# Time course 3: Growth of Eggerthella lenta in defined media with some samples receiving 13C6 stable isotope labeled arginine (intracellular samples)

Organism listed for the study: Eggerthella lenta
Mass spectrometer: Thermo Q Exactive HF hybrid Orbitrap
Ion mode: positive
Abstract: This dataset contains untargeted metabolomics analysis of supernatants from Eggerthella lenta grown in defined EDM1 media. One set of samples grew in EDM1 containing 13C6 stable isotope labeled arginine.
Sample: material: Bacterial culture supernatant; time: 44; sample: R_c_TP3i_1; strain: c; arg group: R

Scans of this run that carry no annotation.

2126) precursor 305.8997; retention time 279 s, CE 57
55.935/93 62.619/81 96.288/92 108.328/97 119.026/91 134.735/100 162.240/84 292.038/88

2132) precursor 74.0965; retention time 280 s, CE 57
74.097/100

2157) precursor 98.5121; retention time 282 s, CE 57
55.935/29 56.943/84 57.935/4 57.943/2 72.937/100 73.938/3 90.948/52

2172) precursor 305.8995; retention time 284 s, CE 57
53.001/93 81.468/100

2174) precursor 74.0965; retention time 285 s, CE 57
74.097/100

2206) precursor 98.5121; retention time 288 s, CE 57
55.935/33 56.942/100 57.935/4 57.943/2 72.937/97 90.948/46

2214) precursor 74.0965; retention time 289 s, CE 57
74.097/100

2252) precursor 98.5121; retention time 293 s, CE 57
55.935/28 56.942/100 57.935/4 57.943/2 72.937/94 90.948/43

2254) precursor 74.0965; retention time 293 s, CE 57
74.097/100

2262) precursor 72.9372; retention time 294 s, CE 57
53.039/4 55.054/100 55.978/4 56.050/41 56.058/9 56.477/3 57.058/21 70.581/4

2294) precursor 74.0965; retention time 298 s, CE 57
74.097/100

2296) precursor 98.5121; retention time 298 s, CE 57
55.935/30 56.942/100 57.935/3 57.943/2 72.937/88 90.948/38

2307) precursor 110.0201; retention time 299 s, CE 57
63.088/39 65.039/68 87.004/100

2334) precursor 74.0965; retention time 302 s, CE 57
74.060/1 74.097/100

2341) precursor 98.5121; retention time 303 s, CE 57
55.935/31 56.942/100 57.935/3 57.943/3 72.937/88 73.938/3 74.953/2 90.948/33

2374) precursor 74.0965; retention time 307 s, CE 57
74.097/100

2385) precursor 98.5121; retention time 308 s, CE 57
55.935/32 56.943/88 57.935/4 72.937/100 73.938/2 90.948/48

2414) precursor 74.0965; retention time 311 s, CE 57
74.097/100

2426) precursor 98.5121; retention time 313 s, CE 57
55.935/31 56.942/98 57.935/4 57.943/3 72.937/100 90.948/47

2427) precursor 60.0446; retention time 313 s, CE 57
53.989/1 56.943/1 60.045/100

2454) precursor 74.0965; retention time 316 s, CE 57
74.097/100

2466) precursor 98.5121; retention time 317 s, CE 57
55.935/35 56.943/100 57.935/5 57.943/3 70.065/3 72.937/100 90.948/48

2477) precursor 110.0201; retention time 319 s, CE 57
82.980/64 87.004/100 94.879/61

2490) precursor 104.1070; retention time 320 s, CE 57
58.065/4 60.081/3 62.929/100 87.044/2 104.107/10

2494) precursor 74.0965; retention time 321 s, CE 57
74.097/100

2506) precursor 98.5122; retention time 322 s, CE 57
55.935/35 56.943/94 57.935/4 70.065/2 72.937/100 90.948/56

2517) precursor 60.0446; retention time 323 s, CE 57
60.045/100 60.057/14 60.064/52

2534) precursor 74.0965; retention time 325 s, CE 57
74.097/100

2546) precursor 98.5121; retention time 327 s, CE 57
55.935/31 56.943/80 57.935/4 70.065/3 72.937/100 73.938/3 90.948/61

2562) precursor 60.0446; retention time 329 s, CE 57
60.045/100 60.058/15 60.064/57

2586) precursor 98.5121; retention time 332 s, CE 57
55.935/32 56.942/83 57.935/3 70.065/2 72.937/100 73.938/2 90.948/63

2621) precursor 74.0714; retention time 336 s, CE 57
57.045/100 74.071/43

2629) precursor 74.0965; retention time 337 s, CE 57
57.045/2 74.097/100

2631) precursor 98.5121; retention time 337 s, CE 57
55.935/32 56.942/75 57.935/5 70.065/3 72.937/100 73.938/3 90.948/72

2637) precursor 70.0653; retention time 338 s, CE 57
68.050/2 70.065/100

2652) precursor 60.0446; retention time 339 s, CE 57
60.045/100 60.056/41 60.064/80

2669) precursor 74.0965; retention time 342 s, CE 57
74.097/100

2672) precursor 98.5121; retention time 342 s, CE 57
55.935/36 56.943/76 57.935/4 69.057/2 70.065/4 72.937/100 73.938/2 90.948/68

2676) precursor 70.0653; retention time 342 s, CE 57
68.050/2 70.065/100

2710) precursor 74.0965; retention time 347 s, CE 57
56.050/1 74.097/100

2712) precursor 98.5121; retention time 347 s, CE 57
55.935/32 56.942/69 57.935/5 70.065/4 72.937/100 73.938/2 90.948/90 91.948/2

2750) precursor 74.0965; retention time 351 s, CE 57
74.097/100

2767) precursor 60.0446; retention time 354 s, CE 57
60.045/100 60.056/65 60.064/86

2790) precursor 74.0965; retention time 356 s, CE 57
74.097/100

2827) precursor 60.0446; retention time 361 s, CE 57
60.045/94 60.056/77 60.064/100

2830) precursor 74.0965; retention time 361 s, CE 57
74.097/100

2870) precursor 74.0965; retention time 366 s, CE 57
74.097/100

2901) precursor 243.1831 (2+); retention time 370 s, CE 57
58.065/7 62.060/14 67.054/4 79.054/5 81.070/26 84.081/22 95.086/3 102.091/100 103.095/3 123.117/24 128.107/4 243.183/57 302.196/27 303.200/3 424.306/4

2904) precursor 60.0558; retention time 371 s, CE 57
60.056/100

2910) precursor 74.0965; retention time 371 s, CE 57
74.097/100

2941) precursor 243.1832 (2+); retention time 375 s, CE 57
57.070/21 58.065/12 62.060/15 67.055/11 69.070/6 81.070/39 84.081/38 85.065/31 99.044/5 102.091/100 123.117/41 145.050/15 162.076/6 173.124/9 193.139/82 193.641/10 202.108/32 215.151/9 226.147/5 243.183/98 302.197/18 345.238/20

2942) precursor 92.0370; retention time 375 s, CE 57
52.018/100 59.483/53 62.215/66 78.507/66 82.407/60 85.021/59

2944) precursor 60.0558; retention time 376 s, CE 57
60.045/14 60.056/100 60.064/14

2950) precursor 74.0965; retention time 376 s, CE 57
74.097/100

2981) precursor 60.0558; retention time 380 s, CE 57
59.061/1 60.045/53 60.056/100 60.064/48

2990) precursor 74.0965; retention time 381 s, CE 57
74.097/100

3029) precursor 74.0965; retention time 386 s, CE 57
74.097/100

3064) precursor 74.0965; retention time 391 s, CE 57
74.097/100

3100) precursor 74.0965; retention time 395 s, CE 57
74.097/100

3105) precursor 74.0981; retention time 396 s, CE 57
74.097/100

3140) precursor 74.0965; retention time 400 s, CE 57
74.097/100

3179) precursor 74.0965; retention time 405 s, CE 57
74.097/100

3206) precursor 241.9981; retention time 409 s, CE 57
59.171/2 60.210/1 63.741/1 110.199/2 154.665/1 158.235/2 179.574/2 192.158/1 241.998/100
